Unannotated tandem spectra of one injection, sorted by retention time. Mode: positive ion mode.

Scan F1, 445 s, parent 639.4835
312.187 = 9.3
321.210 = 15.9
337.208 = 12.8
339.221 = 76.3
340.224 = 20.5
343.220 = 23.7
355.213 = 21.3
357.231 = 100.0
358.231 = 22.6
361.236 = 9.0
373.226 = 12.6
375.242 = 20.6
376.244 = 13.3
639.489 = 10.2

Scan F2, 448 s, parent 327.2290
88.080 = 5.7
91.060 = 5.4
97.067 = 11.1
125.095 = 6.2
137.075 = 6.7
153.001 = 7.8
159.097 = 5.1
187.116 = 9.2
187.157 = 5.2
207.968 = 5.1
214.094 = 5.3
242.765 = 6.1
325.218 = 6.8
327.230 = 100.0

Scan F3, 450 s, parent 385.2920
101.918 = 7.9
120.082 = 6.3
150.062 = 6.3
186.836 = 6.0
195.972 = 7.5
241.982 = 7.6
317.200 = 6.6
324.326 = 26.1
325.329 = 7.6
327.228 = 6.5
339.223 = 8.8
340.230 = 6.4
367.269 = 6.1
385.292 = 100.0

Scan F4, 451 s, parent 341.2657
145.092 = 7.9
151.121 = 9.5
163.025 = 13.0
163.071 = 8.2
175.117 = 8.5
187.027 = 8.6
213.155 = 8.6
219.879 = 8.6
237.105 = 8.4
242.102 = 10.0
247.114 = 8.0
321.197 = 8.6
339.048 = 9.6
341.265 = 100.0

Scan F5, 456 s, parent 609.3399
243.850 = 3.8
301.140 = 8.2
311.254 = 10.5
312.255 = 5.3
313.219 = 4.4
321.237 = 16.6
327.228 = 7.0
329.246 = 4.3
337.201 = 7.2
339.191 = 4.3
355.214 = 8.5
373.224 = 5.8
607.324 = 4.8
609.337 = 100.0

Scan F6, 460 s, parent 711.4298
95.012 = 6.6
192.947 = 6.5
321.259 = 6.4
335.238 = 6.3
343.224 = 7.5
393.248 = 6.5
412.288 = 6.6
414.839 = 6.4
453.198 = 6.9
463.228 = 6.4
579.687 = 6.4
708.495 = 9.2
709.489 = 13.1
711.428 = 100.0

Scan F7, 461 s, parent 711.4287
328.236 = 10.6
349.231 = 10.4
385.172 = 16.2
413.834 = 11.3
431.316 = 11.3
438.194 = 10.4
440.980 = 12.1
462.137 = 10.8
479.345 = 10.4
512.879 = 11.6
514.664 = 12.1
708.494 = 60.8
709.497 = 14.6
711.430 = 100.0

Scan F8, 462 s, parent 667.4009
130.096 = 8.2
139.039 = 9.0
177.114 = 7.6
220.221 = 9.6
261.713 = 8.1
339.154 = 7.8
343.005 = 7.6
343.227 = 11.0
370.051 = 8.2
386.177 = 8.1
388.242 = 7.9
622.026 = 7.9
664.476 = 10.2
667.402 = 100.0

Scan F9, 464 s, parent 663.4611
88.093 = 11.4
136.060 = 10.5
337.239 = 16.4
344.886 = 10.2
359.207 = 12.6
363.289 = 16.4
365.211 = 11.7
390.851 = 10.3
404.859 = 10.6
444.012 = 11.4
456.140 = 10.2
488.049 = 10.5
589.438 = 10.9
663.462 = 100.0

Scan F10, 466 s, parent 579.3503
97.970 = 5.6
122.075 = 4.4
142.996 = 4.4
243.081 = 7.5
270.033 = 4.6
301.144 = 11.0
302.145 = 4.8
307.253 = 4.8
325.212 = 11.4
493.234 = 5.1
505.853 = 4.9
576.411 = 5.7
577.415 = 7.7
579.349 = 100.0

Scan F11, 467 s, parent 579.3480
139.046 = 3.6
244.959 = 4.2
287.104 = 4.1
289.105 = 4.2
301.140 = 17.8
307.214 = 3.9
311.249 = 5.4
321.974 = 3.9
325.209 = 11.8
343.013 = 3.8
493.240 = 3.7
576.417 = 14.7
577.414 = 5.2
579.350 = 100.0

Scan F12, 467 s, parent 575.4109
90.978 = 5.5
166.113 = 6.3
173.048 = 4.8
212.140 = 6.6
247.205 = 6.8
289.220 = 5.0
297.248 = 5.4
301.140 = 5.8
305.243 = 9.2
322.045 = 4.8
353.731 = 4.8
358.262 = 5.6
416.715 = 4.8
575.410 = 100.0

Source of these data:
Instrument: maXis
Method: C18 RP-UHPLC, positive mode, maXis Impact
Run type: blank
Project: Breast Milk metabolomics - Solvent Screen
Accession: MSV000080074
